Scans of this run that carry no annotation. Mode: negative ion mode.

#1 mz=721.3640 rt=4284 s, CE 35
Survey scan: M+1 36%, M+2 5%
# mass  Relative intensity
397.2327  124
675.2026  999

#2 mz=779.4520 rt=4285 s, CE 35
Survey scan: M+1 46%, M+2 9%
# mass  Relative intensity
337.2465  146
389.3790  340
418.1370  281
503.5099  136
525.8350  159
535.8002  78
537.2869  170
565.3704  127
579.2698  91
585.9562  121
587.8150  261
611.3710  474
641.3725  151
659.1680  446
665.5995  109
671.4854  455
685.6111  177
686.6208  164
692.2425  528
709.2261  325
716.8328  188
717.7117  812
735.5903  999
743.6707  140
760.3760  145
761.6331  331
762.8099  88
773.0388  85

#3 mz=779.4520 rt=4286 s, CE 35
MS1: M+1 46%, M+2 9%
# mass  Relative intensity
379.3137  192
443.3330  170
446.8163  155
522.0688  192
554.6783  178
629.6207  111
633.7047  192
642.3188  304
663.2275  74
686.7620  407
718.4730  273
734.2386  143
736.1529  957
744.1512  170
760.1662  461
762.4003  217
763.2029  999
764.3135  926

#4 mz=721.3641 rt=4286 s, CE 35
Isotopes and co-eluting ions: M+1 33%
# mass  Relative intensity
397.2952  129
675.3236  999

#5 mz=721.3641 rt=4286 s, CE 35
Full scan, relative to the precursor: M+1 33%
# mass  Relative intensity
397.2460  64
675.2444  999
676.3692  162

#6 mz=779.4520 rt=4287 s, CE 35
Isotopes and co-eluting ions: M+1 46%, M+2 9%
# mass  Relative intensity
486.2198  999
489.4689  178
499.2334  526
524.1373  83
538.1998  196
539.3639  111
623.4322  250
629.2936  353
644.3724  224
647.0886  111
675.2372  482
683.5864  148
697.4051  530
718.8937  649
737.4246  372
749.6382  473
763.1711  225
764.1496  277

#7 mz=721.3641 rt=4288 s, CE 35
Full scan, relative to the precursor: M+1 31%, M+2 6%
# mass  Relative intensity
397.2628  112
675.3122  999

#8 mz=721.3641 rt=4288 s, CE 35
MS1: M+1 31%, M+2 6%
# mass  Relative intensity
255.2054  33
397.2368  103
675.1970  999
676.2984  279

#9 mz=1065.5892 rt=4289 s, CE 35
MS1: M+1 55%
# mass  Relative intensity
404.4722  130
675.8848  194
766.3831  151
783.1220  999
889.1685  285
917.4192  398
921.3741  336
1029.0586  492
1047.4580  184

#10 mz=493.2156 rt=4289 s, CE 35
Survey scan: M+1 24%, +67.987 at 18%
# mass  Relative intensity
181.0047  50
207.0872  63
233.0203  438
247.0804  159
251.0939  234
269.1537  125
284.9492  109
289.1730  45
293.1819  999
345.3294  57
347.4059  74
363.2946  173
371.4016  401
405.3453  140
414.8669  215
415.4813  233
421.2473  64
441.4267  235
446.4391  209
447.4066  317
449.3744  219
454.1648  65
455.3944  44
456.2794  138
457.4509  89
459.2982  315
474.3018  63
475.4120  340

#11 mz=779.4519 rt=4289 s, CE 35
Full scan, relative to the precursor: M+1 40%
# mass  Relative intensity
354.8875  185
391.9784  162
409.1650  209
423.2719  106
425.2697  78
447.3511  73
461.3364  67
471.4595  257
539.7875  218
561.5997  315
570.5427  246
577.3668  382
587.4910  890
589.0831  202
595.5406  999
634.4526  73
649.3483  618
685.2909  129
717.3132  175
721.3913  269
735.6592  450
737.5005  206
747.1544  74
749.2456  85
759.7437  182
762.7150  179
763.6943  195

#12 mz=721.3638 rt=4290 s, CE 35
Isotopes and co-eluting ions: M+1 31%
# mass  Relative intensity
397.2302  46
415.3800  32
675.2498  999
676.3839  96

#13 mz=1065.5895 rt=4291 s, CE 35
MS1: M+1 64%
# mass  Relative intensity
353.3443  263
699.5536  999
776.5067  275
804.8936  422
823.5870  164
879.3032  326
977.5498  643
1021.5087  363
1047.0239  245

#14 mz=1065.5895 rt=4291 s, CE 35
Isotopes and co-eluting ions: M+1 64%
# mass  Relative intensity
518.4351  317
790.3691  62
806.2679  160
823.6202  149
905.9608  999
978.3818  227
1018.6046  138
1047.7534  66

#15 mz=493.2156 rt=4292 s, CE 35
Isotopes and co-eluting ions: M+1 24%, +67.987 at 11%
# mass  Relative intensity
155.0524  94
207.1409  155
233.1636  573
247.2798  116
248.9889  155
251.0629  474
285.3528  114
293.1279  892
294.1332  84
295.1802  89
306.2460  87
329.2888  89
346.6592  117
354.2272  70
363.2685  681
371.2437  273
405.3214  148
415.4765  117
421.1218  74
429.2955  63
446.4807  291
447.2958  258
449.1590  999
455.3370  89
456.4999  302
458.2309  119
459.2378  295
475.2470  610

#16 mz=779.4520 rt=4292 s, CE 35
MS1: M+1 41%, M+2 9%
# mass  Relative intensity
274.0533  731
275.1121  209
297.3375  341
358.1890  342
382.9744  284
391.2323  686
400.1085  403
429.3314  673
441.4166  435
445.2896  196
450.4230  524
451.1569  339
545.2137  389
564.5092  207
625.0782  801
639.4529  255
665.3770  779
694.3068  610
717.3167  746
719.7148  449
735.4225  999
737.5217  912
738.3863  182
745.5245  146
751.4538  474
761.7342  554
763.1694  799
764.8640  795

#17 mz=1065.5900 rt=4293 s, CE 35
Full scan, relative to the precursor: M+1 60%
# mass  Relative intensity
529.5191  999
550.7556  200
889.4958  181
967.8636  509
1003.5024  475
1021.0319  163

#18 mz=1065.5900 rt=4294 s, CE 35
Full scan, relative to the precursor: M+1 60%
# mass  Relative intensity
757.1183  999
882.9180  796
906.1259  972

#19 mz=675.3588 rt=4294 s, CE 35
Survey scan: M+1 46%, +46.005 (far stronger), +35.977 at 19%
# mass  Relative intensity
235.0912  38
305.1646  63
397.2671  999
415.2835  324

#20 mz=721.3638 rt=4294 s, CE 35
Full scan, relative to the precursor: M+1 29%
# mass  Relative intensity
251.0404  45
255.3149  74
290.9856  36
345.0832  67
393.3724  61
397.1132  97
398.2937  273
399.2662  44
436.0645  75
464.8525  47
465.4591  37
547.3403  56
577.4055  49
605.5904  54
649.2949  37
676.2504  999
677.2986  659
679.3320  56
704.0081  50
705.2283  56

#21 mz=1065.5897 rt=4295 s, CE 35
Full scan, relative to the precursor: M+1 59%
# mass  Relative intensity
903.0236  203
905.8530  999
906.5101  751
932.2018  326
937.5822  80
949.6084  261
971.8679  411
1022.5964  408

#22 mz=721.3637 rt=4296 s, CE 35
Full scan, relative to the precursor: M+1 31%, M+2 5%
# mass  Relative intensity
255.2899  76
397.2411  71
399.0546  60
434.8644  36
663.4418  35
675.5201  172
676.2949  999
677.3586  451
679.2576  78
703.6691  62
705.2018  67

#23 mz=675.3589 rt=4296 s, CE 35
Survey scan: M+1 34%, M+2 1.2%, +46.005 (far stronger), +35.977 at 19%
# mass  Relative intensity
235.1042  38
287.1340  43
305.2201  74
397.1829  999
415.2758  368

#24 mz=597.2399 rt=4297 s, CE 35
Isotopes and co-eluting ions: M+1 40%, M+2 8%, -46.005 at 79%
# mass  Relative intensity
487.2235  95
501.3387  88
519.2862  285
521.3161  532
545.3181  50
553.2655  999
579.3255  85

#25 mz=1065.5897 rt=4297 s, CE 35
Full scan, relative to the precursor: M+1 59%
# mass  Relative intensity
677.2131  306
907.4614  508
928.3457  256
930.1503  505
975.2184  163
998.0425  703
1021.3104  321
1022.0188  999
1023.0668  459
1031.4288  629
1042.7515  450

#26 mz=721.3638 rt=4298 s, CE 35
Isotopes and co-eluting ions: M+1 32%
# mass  Relative intensity
392.3342  37
397.2359  51
675.2640  98
676.2490  999
677.3315  324

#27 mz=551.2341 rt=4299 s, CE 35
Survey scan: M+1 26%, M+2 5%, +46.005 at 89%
# mass  Relative intensity
206.9997  60
213.1644  175
257.1798  573
275.2196  108
283.1581  59
291.1545  375
309.2213  999
317.3661  72
349.3496  85
358.9702  199
365.2899  107
371.2902  118
401.3281  106
403.1693  90
411.2324  66
449.3104  114
455.3579  189
473.3732  86
487.1913  302
488.1092  222
489.4075  67
498.9963  173
504.9264  81
507.4261  245
517.4372  113
526.6900  119
533.3572  354
535.3605  67

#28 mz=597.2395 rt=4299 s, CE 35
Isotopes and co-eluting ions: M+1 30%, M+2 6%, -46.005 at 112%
# mass  Relative intensity
487.3868  83
501.3975  47
519.3187  266
521.3485  365
545.1961  53
553.2676  999
579.2997  38

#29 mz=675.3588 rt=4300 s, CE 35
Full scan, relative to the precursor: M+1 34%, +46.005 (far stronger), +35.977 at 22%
# mass  Relative intensity
235.0519  158
236.1127  35
245.2239  41
277.2762  47
287.2876  39
305.2691  109
306.1466  33
397.2514  999
398.2808  636
415.2878  322
416.3587  186
487.2448  37
580.5938  36
600.4590  47
654.4838  40

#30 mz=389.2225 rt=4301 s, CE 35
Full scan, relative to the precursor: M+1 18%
# mass  Relative intensity
223.0718  999
345.3129  48
371.2628  44

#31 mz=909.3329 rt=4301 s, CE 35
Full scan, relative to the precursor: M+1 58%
# mass  Relative intensity
699.4116  83
711.4960  64
712.4187  209
713.4606  890
715.4277  40
727.4910  254
733.3256  127
767.4183  330
861.3997  845
873.3754  96
891.3630  999

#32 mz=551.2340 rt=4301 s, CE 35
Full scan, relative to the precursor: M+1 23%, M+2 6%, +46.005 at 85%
# mass  Relative intensity
219.8624  118
257.1373  333
275.1752  64
278.9973  97
291.1649  322
309.0956  999
311.2328  96
325.1493  88
343.0070  92
359.4125  49
369.6838  48
429.3388  93
433.1331  94
440.1223  114
454.2486  101
455.3625  230
473.0132  73
487.1782  208
488.4210  260
489.3262  56
499.5550  89
505.2084  100
507.3560  115
515.2346  119
516.4709  58
517.3576  126
531.1876  50
533.2674  176

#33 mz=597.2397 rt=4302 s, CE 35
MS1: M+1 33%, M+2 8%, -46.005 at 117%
# mass  Relative intensity
487.3210  67
501.3813  57
519.2124  211
520.7925  116
521.3969  407
553.2133  999
579.4321  108

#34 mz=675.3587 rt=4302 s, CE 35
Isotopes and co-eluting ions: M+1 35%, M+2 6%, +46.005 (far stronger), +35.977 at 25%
# mass  Relative intensity
253.1692  43
287.1605  37
305.1321  73
306.1313  50
397.2237  999
398.2810  752
415.1693  269
416.2818  256
632.1478  33
649.3113  37
658.2599  36

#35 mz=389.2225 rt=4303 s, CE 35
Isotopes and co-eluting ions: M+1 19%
# mass  Relative intensity
223.0479  999
345.3218  46
371.2722  46

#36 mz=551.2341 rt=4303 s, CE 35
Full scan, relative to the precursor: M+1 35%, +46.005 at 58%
# mass  Relative intensity
181.1321  108
201.9055  61
219.8513  220
220.9004  130
257.0315  776
265.1058  163
275.2193  90
291.1738  544
309.2136  999
342.9831  228
351.1592  196
364.3141  91
369.1334  124
374.8419  90
385.3060  201
453.6891  67
454.7250  97
455.3814  217
461.2283  100
473.4543  79
487.4263  577
488.3391  753
499.3129  85
505.3781  218
507.3237  224
515.2729  167
517.3426  152
533.3610  184

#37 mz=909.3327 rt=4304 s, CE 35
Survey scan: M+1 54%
# mass  Relative intensity
505.3367  33
699.4039  82
711.4965  99
712.8660  340
713.5152  666
715.4084  62
727.3995  284
733.3292  180
767.2982  374
861.4798  957
873.5164  135
891.3312  999

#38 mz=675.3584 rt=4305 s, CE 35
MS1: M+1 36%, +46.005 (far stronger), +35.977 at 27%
# mass  Relative intensity
235.0985  76
278.1300  67
305.1199  88
376.4020  54
397.2891  999
398.2533  683
415.2552  168
416.2073  263
491.2187  31
561.4836  35
586.0949  80
608.2441  55
632.1105  104
653.6690  70
658.9275  38

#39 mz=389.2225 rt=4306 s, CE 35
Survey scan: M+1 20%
# mass  Relative intensity
223.0589  999
345.3083  67
371.2982  61

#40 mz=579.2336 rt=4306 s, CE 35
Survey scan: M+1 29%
# mass  Relative intensity
475.2440  124
517.3508  34
519.2550  999
535.2641  239

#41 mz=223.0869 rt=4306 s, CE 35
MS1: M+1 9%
# mass  Relative intensity
150.9908  593
153.0423  38
163.1030  352
179.0630  57
205.0593  999

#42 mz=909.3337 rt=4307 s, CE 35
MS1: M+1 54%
# mass  Relative intensity
505.2532  34
699.3763  95
712.2264  138
713.4410  999
715.4293  34
727.4033  300
733.2991  43
767.4478  256
861.5060  821
873.4929  125
891.3672  723

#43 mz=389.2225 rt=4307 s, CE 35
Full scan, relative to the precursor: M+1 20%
# mass  Relative intensity
223.0493  952
224.0933  999
259.2159  95
260.2988  162
345.2161  39
346.2590  175
347.1062  41
353.7904  34
371.2968  112
372.3549  225

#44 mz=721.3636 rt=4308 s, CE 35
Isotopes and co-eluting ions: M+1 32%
# mass  Relative intensity
397.2057  141
415.2165  37
675.2242  999

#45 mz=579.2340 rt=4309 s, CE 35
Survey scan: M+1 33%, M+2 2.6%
# mass  Relative intensity
391.2087  33
475.2418  144
505.4235  36
519.2538  999
535.3011  211
561.2098  34

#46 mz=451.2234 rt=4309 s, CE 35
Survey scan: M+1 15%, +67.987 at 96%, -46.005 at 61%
# mass  Relative intensity
184.0665  43
226.9652  43
228.1014  98
242.0958  122
243.1031  999
375.2934  62
389.1613  55
405.3289  84
407.2752  374
415.3232  36
419.2538  562
433.1669  58

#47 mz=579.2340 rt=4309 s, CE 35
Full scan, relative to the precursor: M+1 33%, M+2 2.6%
# mass  Relative intensity
475.5331  57
476.4149  145
505.2941  30
518.5804  41
519.2164  420
520.3494  999
535.4152  97
536.3640  233
562.2233  55

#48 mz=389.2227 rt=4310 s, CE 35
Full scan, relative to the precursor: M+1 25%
# mass  Relative intensity
169.1622  31
223.1120  888
224.1592  999
232.1674  50
259.2624  173
260.1826  210
262.0232  44
345.3214  96
346.3380  199
363.1641  38
371.3325  58
372.4326  186
373.8246  38

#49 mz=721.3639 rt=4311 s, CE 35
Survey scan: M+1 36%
# mass  Relative intensity
397.2628  112
415.3115  41
675.1909  999

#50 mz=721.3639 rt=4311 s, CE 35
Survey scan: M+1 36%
# mass  Relative intensity
278.2958  39
391.2747  114
397.4530  102
416.4379  107
518.6097  41
558.6063  36
584.0356  69
586.4808  71
591.5611  32
599.6606  65
649.1850  48
675.2405  907
676.3382  999
705.0731  68

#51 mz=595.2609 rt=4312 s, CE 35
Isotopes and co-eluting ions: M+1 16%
# mass  Relative intensity
243.1723  66
256.8929  69
283.1562  208
288.2399  69
301.1534  480
319.2345  64
321.3512  43
335.2050  892
353.3466  999
359.4110  39
387.3095  84
427.3691  69
460.9425  125
496.1514  117
497.4190  109
499.4949  68
531.2161  463
533.3500  103
537.1750  102
543.5099  265
551.2719  146
557.5582  81
561.3871  210
566.7029  36
567.6654  36
575.3791  129
577.0236  162
577.6826  156

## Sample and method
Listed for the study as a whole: Petroselinum crispum, blank sample
Mass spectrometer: LTQ-FT (Thermo Fisher Scientific)
This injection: tissue: root; organism: Petroselinum crispum; cultivar: Paramount; treatment: cultivation shelf grown, 15N labeled
Project: LC-MS analysis of parsley
Repository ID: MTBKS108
